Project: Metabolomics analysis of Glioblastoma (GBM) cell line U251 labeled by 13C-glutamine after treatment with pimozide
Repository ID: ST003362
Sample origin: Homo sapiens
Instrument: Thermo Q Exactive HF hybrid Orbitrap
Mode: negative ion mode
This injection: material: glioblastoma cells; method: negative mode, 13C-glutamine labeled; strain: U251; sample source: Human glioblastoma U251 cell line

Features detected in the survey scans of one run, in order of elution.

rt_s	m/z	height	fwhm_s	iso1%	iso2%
398	259.130	1.2e5	3	-	-
398	206.067	9.4e5	5	8	-
398	228.980	4.7e5	7	-	-
398	216.035	1.8e5	5	-	-
398	173.045	1.1e5	10	-	-
399	231.931	1.0e6	9	-	-
399	186.088	3.6e5	4	-	-
399	304.962	3.9e5	7	18	20
399	245.947	1.3e5	10	-	-
399	187.942	2.0e5	9	9	-
400	176.949	1.7e5	11	-	-
400	165.019	7.5e5	15	-	-
400	212.927	3.8e5	14	-	-
400	190.018	2.8e5	4	-	-
400	112.040	2.2e5	5	-	-
401	135.971	1.2e5	16	-	-
401	188.000	2.0e5	3	-	-
401	117.929	1.5e5	18	-	-
402	121.029	3.0e5	15	-	-
402	115.051	1.9e5	3	-	-
402	136.863	6.8e5	11	-	-
402	172.831	2.2e5	8	-	-
403	170.833	2.8e5	9	-	-
403	168.836	2.0e5	8	-	-
404	259.004	2.9e5	4	-	-
404	238.978	1.7e5	6	-	-
404	162.041	4.3e5	5	-	-
405	364.082	2.0e5	4	-	-
405	308.995	2.5e5	8	10	-
405	331.947	2.4e5	6	16	-
405	204.944	2.2e5	17	-	-
405	341.000	2.2e5	11	-	-
406	71.014	5.6e5	9	-	-
406	179.056	4.5e5	4	-	-
406	225.061	3.9e5	4	-	-
406	263.022	2.5e5	11	-	-
407	242.078	9.7e5	3	10	-
407	265.018	4.2e5	10	15	-
407	144.978	2.0e5	17	-	-
407	231.062	8.5e5	4	-	-
407	288.083	5.1e5	3	12	-
407	383.114	2.8e5	2	-	-
407	278.054	1.6e5	2	-	-
407	272.090	3.8e5	6	-	-
407	252.994	2.5e5	15	-	-
407	357.104	1.9e5	4	-	-
408	72.993	3.8e5	11	-	-
408	347.075	2.5e5	4	-	-
408	103.003	1.3e5	14	-	-
408	129.019	2.6e5	16	-	-
408	122.976	2.4e5	12	-	-
408	141.985	2.3e5	13	-	-
408	226.083	1.8e5	2	-	-
409	188.972	1.2e5	17	-	-
409	161.009	1.8e5	3	-	-
409	94.980	3.2e5	12	-	-
409	161.045	2.4e5	15	-	-
409	144.078	1.8e5	2	-	-
409	278.930	1.3e5	6	-	-
409	302.099	1.2e5	4	-	-
409	117.019	6.4e5	6	-	-
409	232.924	6.4e5	6	-	-
409	369.098	2.3e5	2	9	-
409	220.987	2.0e5	2	-	-
409	211.930	2.0e5	12	-	-
409	209.934	4.9e5	10	-	-
409	176.998	1.3e5	5	-	-
409	288.908	6.6e5	3	-	-
409	384.956	2.9e5	3	-	-
409	287.911	2.1e5	3	-	-
409	364.889	2.0e5	2	23	50
409	268.901	1.2e5	2	-	-
409	289.908	1.1e5	2	-	-
410	235.953	2.5e5	3	-	-
410	144.991	1.7e5	11	-	-
410	131.035	1.5e5	16	-	-
410	313.930	1.1e5	1	-	-
410	155.002	9.6e5	12	-	-
410	155.874	1.6e5	10	-	-
410	86.008	1.4e5	16	-	-
410	195.013	1.3e5	3	-	-
410	159.066	1.2e5	6	-	-
410	142.982	5.7e5	15	-	-
410	98.972	4.6e5	17	-	-
410	174.954	4.0e5	12	-	-
410	87.009	3.7e5	20	-	-
410	169.014	3.2e5	2	-	-
410	145.051	3.1e5	1	-	-
410	119.035	1.7e5	1	-	-
410	68.996	1.5e5	7	-	-
410	217.119	1.1e5	2	-	-
410	218.963	5.0e5	9	-	-
410	154.947	2.9e5	10	-	-
410	173.957	1.6e5	10	-	-
410	133.052	1.4e5	2	-	-
410	103.015	2.0e5	19	-	-
410	296.138	1.5e5	1	-	-
410	201.001	1.2e5	8	-	-
410	134.047	3.8e5	1	-	-
410	306.166	3.3e5	1	15	-
410	254.931	1.1e5	1	-	-
411	118.931	3.0e5	2	-	-
411	83.036	1.2e5	1	-	-
411	238.957	2.1e5	2	-	-
411	222.983	1.2e5	1	-	-
411	212.065	3.7e5	3	-	-
411	280.052	1.3e5	1	-	-
411	118.051	1.3e5	2	-	-
411	349.998	4.4e5	2	-	-
411	282.010	4.3e5	1	-	-
411	364.013	2.1e5	2	-	-
411	233.086	1.4e5	1	-	-
411	147.067	1.2e5	2	-	-
411	296.026	1.2e5	1	-	-
411	501.946	1.1e5	1	-	-
411	365.972	5.3e5	1	7	18
411	297.984	2.8e5	1	-	-
411	381.945	2.6e5	1	-	-
411	433.959	2.5e5	1	-	-
411	449.933	2.3e5	1	-	-
411	379.987	1.8e5	1	-	-
411	228.039	1.7e5	1	-	-
411	447.975	1.6e5	2	-	-
411	517.920	1.4e5	1	-	-
411	531.935	1.2e5	1	-	-
411	463.948	1.1e5	1	-	-
411	380.843	9.7e5	1	-	-
411	546.806	4.7e5	1	-	-
411	324.913	4.1e5	1	-	-
411	560.822	3.4e5	1	-	-
411	382.841	3.3e5	1	-	-
411	532.790	3.1e5	1	-	-
411	408.874	3.0e5	1	-	-
411	478.819	2.9e5	1	-	-
411	396.857	2.6e5	1	-	-
411	464.804	2.1e5	1	-	-
411	548.805	2.0e5	1	-	-
411	480.819	1.5e5	1	-	-
411	492.835	1.3e5	1	-	-
411	534.789	1.3e5	1	-	-
411	326.911	1.2e5	1	-	-
412	448.830	9.8e5	1	-	-
412	544.848	9.4e5	1	10	28
412	394.859	8.2e5	1	-	-
412	516.817	7.5e5	1	-	-
412	226.936	7.3e5	1	-	-
412	476.862	6.6e5	1	-	-
412	298.880	5.4e5	1	-	-
412	464.844	3.5e5	1	-	-
412	614.790	3.5e5	1	-	-
412	558.864	3.2e5	1	-	-
412	628.808	3.1e5	1	-	-
412	450.830	2.8e5	1	-	-
412	682.777	2.6e5	1	-	-
412	406.916	2.5e5	1	-	-
412	214.918	2.5e5	1	-	-
412	394.897	2.5e5	1	-	-
412	696.794	2.5e5	1	-	-
412	518.815	2.3e5	1	-	-
412	478.860	2.1e5	1	-	-
412	490.877	1.8e5	1	-	-
412	600.776	1.7e5	1	-	-
412	642.825	1.6e5	1	-	-
412	616.794	1.6e5	1	-	-
412	710.815	1.4e5	1	-	-
412	156.991	8.1e5	1	-	-
412	612.835	6.9e5	1	-	-
412	598.818	6.7e5	1	9	28
412	390.942	5.7e5	1	-	-
412	224.978	5.4e5	1	-	-
412	474.903	5.1e5	1	-	-
412	680.822	4.6e5	1	-	-
412	666.805	4.1e5	1	-	-
412	626.851	3.5e5	1	-	-
412	584.801	3.5e5	1	-	-
412	502.841	3.2e5	1	-	-
412	694.839	2.5e5	1	-	-
412	748.811	2.4e5	1	-	-
412	764.785	1.8e5	1	-	-
412	652.789	1.7e5	1	-	-
412	322.954	1.6e5	1	-	-
412	586.803	1.4e5	1	-	-
412	750.772	1.3e5	0	-	-
412	614.840	1.3e5	1	-	-
412	556.907	1.3e5	1	-	-
412	240.952	1.2e5	1	-	-
412	582.846	1.1e6	1	-	-
412	596.861	1.0e6	1	-	-
412	374.968	8.7e5	1	-	-
412	458.929	7.9e5	1	-	-
412	542.890	6.8e5	1	-	-
412	610.878	5.7e5	1	-	-
412	568.830	4.6e5	1	-	-
412	678.866	3.6e5	1	-	-
412	306.980	3.5e5	1	-	-
412	540.932	2.2e5	1	-	-
412	746.854	1.9e5	1	-	-
412	718.823	1.9e5	1	-	-
412	636.818	1.7e5	1	-	-
412	692.882	1.7e5	1	-	-
